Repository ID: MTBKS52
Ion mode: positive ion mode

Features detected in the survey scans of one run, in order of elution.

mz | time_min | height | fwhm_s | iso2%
563.542 | 16.48 | 3.2e1 | 9 | -
498.496 | 16.48 | 3.2e1 | 5 | -
702.865 | 16.48 | 2.2e1 | 5 | -
509.487 | 16.48 | 2.1e1 | 7 | -
749.540 | 16.49 | 6.8e1 | 4 | -
688.672 | 16.49 | 3.6e1 | 8 | -
492.454 | 16.49 | 2.2e1 | 7 | -
143.072 | 16.49 | 2.2e1 | 5 | -
622.630 | 16.50 | 6.5e1 | 5 | -
618.606 | 16.50 | 6.4e1 | 3 | -
397.322 | 16.50 | 6.1e1 | 4 | -
595.601 | 16.50 | 4.9e1 | 15 | -
413.280 | 16.50 | 4.1e1 | 7 | -
813.516 | 16.50 | 3.7e1 | 4 | -
750.533 | 16.50 | 3.0e1 | 3 | -
427.299 | 16.50 | 2.8e1 | 7 | -
518.479 | 16.50 | 2.5e1 | 3 | -
706.702 | 16.50 | 2.5e1 | 6 | -
587.525 | 16.50 | 2.5e1 | 5 | -
629.570 | 16.50 | 2.0e1 | 4 | -
397.331 | 16.51 | 6.9e1 | 7 | -
560.527 | 16.51 | 4.8e1 | 3 | -
605.591 | 16.51 | 3.6e1 | 3 | -
589.543 | 16.51 | 3.5e1 | 6 | -
770.846 | 16.51 | 2.0e1 | 6 | -
646.623 | 16.51 | 6.2e1 | 13 | -
621.615 | 16.51 | 4.2e1 | 5 | -
508.492 | 16.51 | 3.8e1 | 4 | -
672.650 | 16.51 | 2.8e1 | 5 | -
558.513 | 16.51 | 2.8e1 | 7 | -
469.919 | 16.51 | 2.1e1 | 5 | -
705.519 | 16.52 | 5.8e1 | 4 | -
570.592 | 16.52 | 3.4e1 | 3 | -
603.558 | 16.52 | 3.3e1 | 4 | -
714.684 | 16.52 | 2.6e1 | 4 | -
584.601 | 16.52 | 2.3e1 | 5 | -
614.565 | 16.53 | 4.7e1 | 5 | -
624.650 | 16.53 | 4.6e1 | 5 | -
551.525 | 16.53 | 3.1e1 | 5 | -
635.642 | 16.53 | 3.1e1 | 6 | -
484.486 | 16.53 | 2.7e1 | 11 | -
480.458 | 16.53 | 2.7e1 | 5 | -
704.700 | 16.53 | 2.3e1 | 4 | -
596.614 | 16.54 | 6.8e1 | 11 | -
661.496 | 16.54 | 5.7e1 | 5 | -
522.499 | 16.54 | 5.3e1 | 3 | -
526.539 | 16.54 | 5.1e1 | 6 | -
512.523 | 16.54 | 4.1e1 | 9 | -
591.570 | 16.54 | 3.7e1 | 8 | -
633.610 | 16.54 | 3.3e1 | 4 | -
599.603 | 16.54 | 2.2e1 | 4 | -
471.326 | 16.54 | 2.1e1 | 5 | -
576.561 | 16.55 | 7.1e1 | 7 | -
401.943 | 16.55 | 2.6e1 | 4 | -
538.539 | 16.56 | 7.2e1 | 10 | -
536.524 | 16.56 | 6.2e1 | 12 | -
510.507 | 16.56 | 5.3e1 | 12 | -
609.613 | 16.56 | 4.2e1 | 8 | -
674.654 | 16.56 | 3.4e1 | 7 | -
498.507 | 16.56 | 3.1e1 | 7 | -
578.567 | 16.57 | 9.4e1 | 25 | -
566.894 | 16.57 | 3.6e1 | 8 | -
523.519 | 16.57 | 2.3e1 | 4 | -
540.550 | 16.57 | 6.7e1 | 8 | -
662.653 | 16.57 | 4.6e1 | 11 | -
631.586 | 16.57 | 3.4e1 | 6 | -
583.608 | 16.57 | 3.0e1 | 3 | -
468.449 | 16.57 | 2.1e1 | 4 | -
158.966 | 16.58 | 7.4e1 | 27 | -
430.913 | 16.58 | 7.0e1 | 10 | -
590.573 | 16.58 | 6.9e1 | 5 | -
663.672 | 16.58 | 2.5e1 | 4 | -
566.565 | 16.59 | 8.0e1 | 8 | -
573.431 | 16.59 | 5.4e1 | 5 | -
574.526 | 16.59 | 4.9e1 | 9 | -
634.873 | 16.59 | 3.6e1 | 5 | -
532.495 | 16.59 | 2.4e1 | 6 | -
564.543 | 16.60 | 7.2e1 | 12 | -
568.574 | 16.60 | 7.1e1 | 9 | -
600.555 | 16.60 | 3.2e1 | 5 | -
649.629 | 16.60 | 3.1e1 | 4 | -
541.540 | 16.60 | 3.0e1 | 6 | -
588.554 | 16.61 | 5.5e1 | 5 | -
548.522 | 16.61 | 5.2e1 | 17 | -
560.520 | 16.61 | 4.8e1 | 10 | -
642.607 | 16.61 | 4.3e1 | 8 | -
553.562 | 16.61 | 4.0e1 | 8 | -
575.416 | 16.61 | 2.6e1 | 7 | -
527.533 | 16.61 | 2.4e1 | 6 | -
184.991 | 16.61 | 2.2e1 | 5 | -
513.518 | 16.61 | 2.0e1 | 9 | -
646.624 | 16.62 | 6.2e1 | 5 | -
624.628 | 16.62 | 5.6e1 | 7 | -
630.594 | 16.62 | 5.3e1 | 7 | -
595.599 | 16.62 | 4.7e1 | 7 | -
656.618 | 16.62 | 3.5e1 | 4 | -
577.552 | 16.62 | 3.4e1 | 9 | -
589.546 | 16.62 | 3.0e1 | 3 | -
597.623 | 16.62 | 2.7e1 | 6 | -
480.445 | 16.62 | 2.7e1 | 11 | -
